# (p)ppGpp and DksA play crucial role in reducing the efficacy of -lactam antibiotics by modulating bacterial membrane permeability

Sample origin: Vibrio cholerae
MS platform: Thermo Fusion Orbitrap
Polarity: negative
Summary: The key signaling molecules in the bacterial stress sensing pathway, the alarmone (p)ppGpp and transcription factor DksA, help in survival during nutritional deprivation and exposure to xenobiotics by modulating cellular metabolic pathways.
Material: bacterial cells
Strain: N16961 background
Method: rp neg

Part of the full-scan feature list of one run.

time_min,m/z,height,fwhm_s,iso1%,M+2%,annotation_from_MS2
0.52,158.9784,1.1e6,7,12,14,
0.52,174.9560,4.9e5,7,-,-,
0.52,130.9835,1.8e5,7,-,-,
0.52,275.9062,8.8e4,5,-,-,
0.52,225.8974,7.6e4,12,-,-,
0.52,115.9205,6.7e4,7,-,-,
0.52,304.9091,6.5e4,5,-,-,
0.52,215.8685,6.3e4,9,-,-,
0.52,191.9462,4.6e4,5,-,-,
0.52,303.9137,3.9e4,14,-,-,
0.52,217.8656,3.7e4,9,-,-,
0.52,100.9335,3.7e4,7,-,-,
0.52,144.9233,3.4e4,7,-,-,
0.55,226.9661,4.9e5,5,-,-,
0.55,338.9889,2.7e5,5,-,-,C6H13O12P2-
0.55,129.9756,2.1e5,7,-,-,
0.55,242.9436,1.5e5,5,-,-,
0.55,371.9011,6.7e4,5,-,-,
0.58,112.9854,8.6e6,7,2,-,
0.58,248.9606,4.8e6,5,-,-,
0.58,316.9480,4.0e6,5,-,-,
0.58,180.9730,1.5e6,5,-,-,
0.61,102.9566,3.6e6,5,-,-,
0.61,104.9536,1.2e6,5,-,-,
0.61,228.9029,6.9e5,9,-,-,
0.61,164.9569,3.1e5,7,-,-,
0.61,128.9594,9.6e4,5,-,-,
0.64,92.9279,7.1e6,5,-,-,
0.64,96.9219,7.7e5,5,-,-,
0.64,96.9693,7.7e5,7,-,-,
0.64,118.9306,7.3e4,7,-,-,
0.67,80.9746,1.9e6,5,2,47,
0.67,152.8836,1.3e6,5,-,-,
0.67,150.8865,1.3e6,5,-,-,
0.67,154.9282,7.4e5,9,-,-,
0.67,154.8806,4.2e5,5,-,-,
0.67,108.9018,3.9e5,5,-,-,
0.67,212.8869,3.5e5,7,-,-,
0.67,110.8988,2.5e5,5,-,-,
0.67,214.8840,2.4e5,7,-,-,
0.67,156.9253,2.4e5,9,-,-,
0.67,272.0076,2.0e5,5,-,-,
0.67,136.9176,4.5e4,9,-,-,
0.67,170.9022,3.5e4,7,-,-,
0.70,204.0048,2.2e6,5,5,-,
0.70,214.0489,1.5e6,7,-,-,C5H13NO6P-
0.70,266.0055,8.3e5,5,-,-,
0.70,225.9869,5.4e5,5,-,-,
0.70,162.8391,2.7e5,20,-,-,
0.70,134.9434,1.9e5,7,-,-,
0.70,303.0021,1.7e5,5,-,-,
0.70,78.9590,1.7e5,11,-,-,
0.70,227.9839,1.6e5,5,-,-,
0.70,155.8657,1.4e5,5,-,-,
0.70,174.8397,1.4e5,7,-,-,
0.70,168.0279,1.4e5,5,-,-,
0.70,316.9816,1.3e5,9,-,-,
0.70,164.8361,9.3e4,18,-,-,
0.70,216.9288,8.8e4,11,-,-,
0.70,286.9708,8.6e4,7,-,-,
0.70,289.0336,8.3e4,11,-,-,
0.70,228.9646,7.0e4,16,-,-,
0.70,203.0822,5.8e4,14,-,-,
0.70,145.0620,4.7e4,5,-,-,
0.70,304.9994,4.6e4,5,-,-,
0.70,226.9498,4.6e4,7,-,-,
0.70,318.9788,4.2e4,9,-,-,
0.70,110.9852,4.1e4,7,-,-,
0.70,288.9682,3.8e4,5,-,-,
0.73,245.0437,3.0e6,7,6,-,C6H14O8P-
0.73,259.0230,1.1e6,9,6,-,
0.73,102.0561,5.8e5,7,-,-,
0.73,237.0620,4.7e5,5,-,-,
0.73,168.9909,3.3e5,7,-,-,
0.73,300.0496,2.6e5,7,-,-,
0.73,194.9469,2.4e5,7,-,-,
0.73,193.8158,2.4e5,11,-,-,
0.73,172.8427,1.4e5,7,-,-,
0.73,176.9362,1.2e5,7,-,-,
0.73,198.8086,1.2e5,11,-,-,
0.73,318.0602,1.1e5,7,-,-,
0.73,270.9112,9.9e4,5,-,-,
0.73,259.8088,9.0e4,7,-,-,
0.73,313.0448,8.2e4,7,-,-,
0.73,196.8116,7.6e4,12,-,-,
0.73,326.9897,7.5e4,5,-,-,
0.73,200.8056,5.5e4,11,-,-,
0.73,358.0552,5.2e4,5,-,-,
0.73,203.7993,4.9e4,11,-,-,
0.73,230.0156,4.7e4,7,-,-,
0.73,162.8422,4.3e4,9,-,-,
0.73,221.8348,3.9e4,7,-,-,
0.76,213.0172,3.1e5,5,-,-,C5H10O7P-
0.76,185.0223,2.7e5,5,-,-,C4H10O6P-
0.76,290.0999,2.5e5,5,-,-,
0.76,160.8420,2.2e5,21,-,-,
0.76,565.0483,1.5e5,12,16,-,
0.76,179.0563,7.2e4,5,-,-,
0.79,377.0859,2.1e6,9,14,32,
0.79,606.0749,8.4e5,11,18,-,
